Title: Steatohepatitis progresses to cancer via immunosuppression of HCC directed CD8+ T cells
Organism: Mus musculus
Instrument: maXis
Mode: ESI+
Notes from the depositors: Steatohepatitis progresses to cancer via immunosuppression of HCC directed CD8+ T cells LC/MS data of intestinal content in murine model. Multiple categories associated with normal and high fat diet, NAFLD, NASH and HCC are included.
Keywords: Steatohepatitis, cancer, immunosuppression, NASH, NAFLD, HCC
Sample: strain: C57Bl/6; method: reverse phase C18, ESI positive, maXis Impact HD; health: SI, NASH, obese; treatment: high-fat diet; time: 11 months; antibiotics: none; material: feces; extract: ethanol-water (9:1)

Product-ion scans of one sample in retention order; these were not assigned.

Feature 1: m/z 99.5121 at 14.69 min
[98.0063, 227]
[97.0095, 999]
[92.9477, 54]
[88.0036, 272]
[78.9979, 73]
[74.9330, 62]

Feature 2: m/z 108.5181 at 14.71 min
[107.0176, 62]
[106.0134, 162]
[100.0127, 77]
[99.0131, 134]
[98.0132, 328]
[96.0090, 596]
[90.9474, 58]
[89.0041, 54]
[87.0038, 999]
[86.0066, 176]
[77.9983, 140]

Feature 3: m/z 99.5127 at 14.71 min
[98.0095, 183]
[97.0092, 999]
[96.0093, 350]
[91.0086, 52]
[88.0034, 356]
[87.0030, 188]
[74.9365, 49]

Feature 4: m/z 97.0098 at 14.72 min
[97.0060, 166]
[95.0147, 124]
[94.0098, 84]
[87.0037, 999]
[86.0060, 79]

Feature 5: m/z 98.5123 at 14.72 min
[97.0093, 646]
[96.0091, 664]
[95.0097, 79]
[88.0226, 57]
[88.0046, 370]
[87.0039, 999]
[86.0064, 153]

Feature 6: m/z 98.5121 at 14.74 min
[97.0090, 313]
[96.0089, 999]
[95.0102, 56]
[95.0010, 43]
[90.9502, 54]
[89.0038, 71]
[88.0038, 162]
[87.0040, 937]
[86.0085, 56]
[78.9978, 57]

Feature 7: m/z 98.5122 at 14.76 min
[97.0096, 296]
[96.0090, 545]
[95.0111, 40]
[90.9488, 67]
[88.0222, 82]
[88.0031, 177]
[87.0037, 999]
[86.0062, 90]

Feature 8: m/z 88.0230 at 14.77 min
[86.0076, 734]
[77.9976, 999]

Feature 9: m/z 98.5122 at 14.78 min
[97.0104, 332]
[96.0098, 999]
[95.0132, 67]
[90.9376, 42]
[88.0064, 129]
[87.0040, 761]
[79.0174, 69]
[77.9993, 96]
[74.9370, 51]

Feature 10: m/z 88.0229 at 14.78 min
[86.0063, 999]
[82.9951, 179]
[77.9989, 487]

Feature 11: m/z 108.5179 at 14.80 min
[105.0145, 62]
[98.0145, 42]
[96.0099, 974]
[95.0115, 175]
[87.0037, 999]
[77.9984, 48]

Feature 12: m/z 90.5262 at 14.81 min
[88.0222, 244]
[88.0023, 51]
[87.0043, 999]
[77.9981, 78]

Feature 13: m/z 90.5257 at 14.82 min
[88.0234, 50]
[88.0028, 58]
[87.0043, 999]
[77.9983, 63]

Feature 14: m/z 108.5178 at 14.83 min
[105.0150, 100]
[98.0159, 60]
[96.0095, 875]
[95.0124, 49]
[87.0041, 999]
[86.0062, 40]
[77.9984, 146]

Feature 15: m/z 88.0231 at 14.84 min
[86.0060, 999]
[84.0154, 76]

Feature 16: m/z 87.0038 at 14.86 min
[87.0042, 878]
[85.0112, 111]
[84.0141, 999]
[82.9788, 222]
[80.0105, 272]
[79.0170, 151]
[77.0010, 363]
[75.0070, 373]

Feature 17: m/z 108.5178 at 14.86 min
[105.0160, 60]
[96.0093, 745]
[95.0114, 91]
[87.0037, 999]
[86.0060, 105]
[77.9986, 131]

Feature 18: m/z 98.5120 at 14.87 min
[97.0101, 91]
[96.0093, 999]
[95.0106, 46]
[90.9462, 101]
[87.0041, 959]
[86.0071, 42]

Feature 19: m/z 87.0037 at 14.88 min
[87.0044, 450]
[84.0155, 999]
[77.0037, 110]
[75.0099, 247]

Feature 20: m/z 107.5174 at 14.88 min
[104.0156, 80]
[102.9208, 86]
[100.9915, 58]
[98.0117, 97]
[95.0099, 214]
[93.0195, 999]
[92.9532, 58]
[87.0748, 58]
[86.0069, 305]
[84.0735, 100]
[82.9963, 64]
[77.9975, 92]
[77.0000, 130]
[75.0081, 269]

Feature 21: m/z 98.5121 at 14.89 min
[96.0089, 638]
[90.9483, 44]
[87.0032, 999]
[77.9969, 46]

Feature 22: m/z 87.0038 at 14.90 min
[87.0040, 687]
[84.0122, 781]
[82.9812, 718]
[77.0001, 999]

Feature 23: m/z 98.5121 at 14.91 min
[96.0094, 999]
[95.0106, 44]
[90.9472, 41]
[87.0039, 936]
[86.0084, 41]
[77.9978, 55]

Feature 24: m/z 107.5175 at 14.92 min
[106.0156, 70]
[105.0346, 132]
[105.0157, 119]
[104.0174, 65]
[96.0120, 194]
[95.0102, 470]
[93.0234, 292]
[86.0332, 76]
[86.0054, 999]
[84.0115, 205]
[78.9955, 67]

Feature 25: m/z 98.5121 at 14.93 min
[97.0097, 48]
[96.0096, 910]
[95.0123, 94]
[90.9463, 58]
[87.0037, 999]
[86.0072, 136]
[77.9974, 102]

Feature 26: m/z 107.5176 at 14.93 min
[102.0274, 86]
[96.0124, 98]
[95.0112, 726]
[94.0198, 175]
[93.0195, 999]
[89.0848, 139]
[88.9561, 98]
[86.0069, 697]
[84.0151, 220]
[76.9958, 171]

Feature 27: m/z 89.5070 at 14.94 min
[87.0039, 999]
[86.0074, 64]
[77.9990, 109]

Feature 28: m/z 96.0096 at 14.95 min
[96.0099, 405]
[90.9480, 70]
[87.0045, 999]
[86.0056, 57]
[77.9990, 113]

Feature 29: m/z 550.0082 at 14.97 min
[540.5070, 83]
[540.0071, 124]
[539.0039, 302]
[538.5039, 639]
[538.0206, 213]
[535.5143, 79]
[527.5018, 339]
[526.9954, 999]
[506.5155, 103]
[489.0434, 87]
[460.8705, 85]
[454.9386, 79]
[152.9885, 81]
[115.9597, 118]

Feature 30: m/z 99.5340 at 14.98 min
[97.0091, 69]
[96.0090, 573]
[90.9477, 115]
[88.0241, 46]
[87.0040, 999]

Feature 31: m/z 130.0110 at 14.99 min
[128.0421, 122]
[113.9626, 686]
[110.0556, 103]
[108.9589, 188]
[108.9120, 162]
[106.0166, 140]
[100.9435, 147]
[97.0089, 431]
[96.0084, 133]
[93.0202, 111]
[90.9464, 232]
[86.0953, 999]
[84.0786, 140]
[79.9997, 122]

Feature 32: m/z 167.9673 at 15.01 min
[166.0902, 43]
[159.9676, 49]
[143.9964, 117]
[142.9732, 80]
[126.9707, 42]
[125.9850, 172]
[125.9618, 67]
[121.9745, 89]
[113.1112, 42]
[112.9635, 45]
[104.9673, 51]
[102.9699, 78]
[91.0592, 83]
[84.9596, 999]
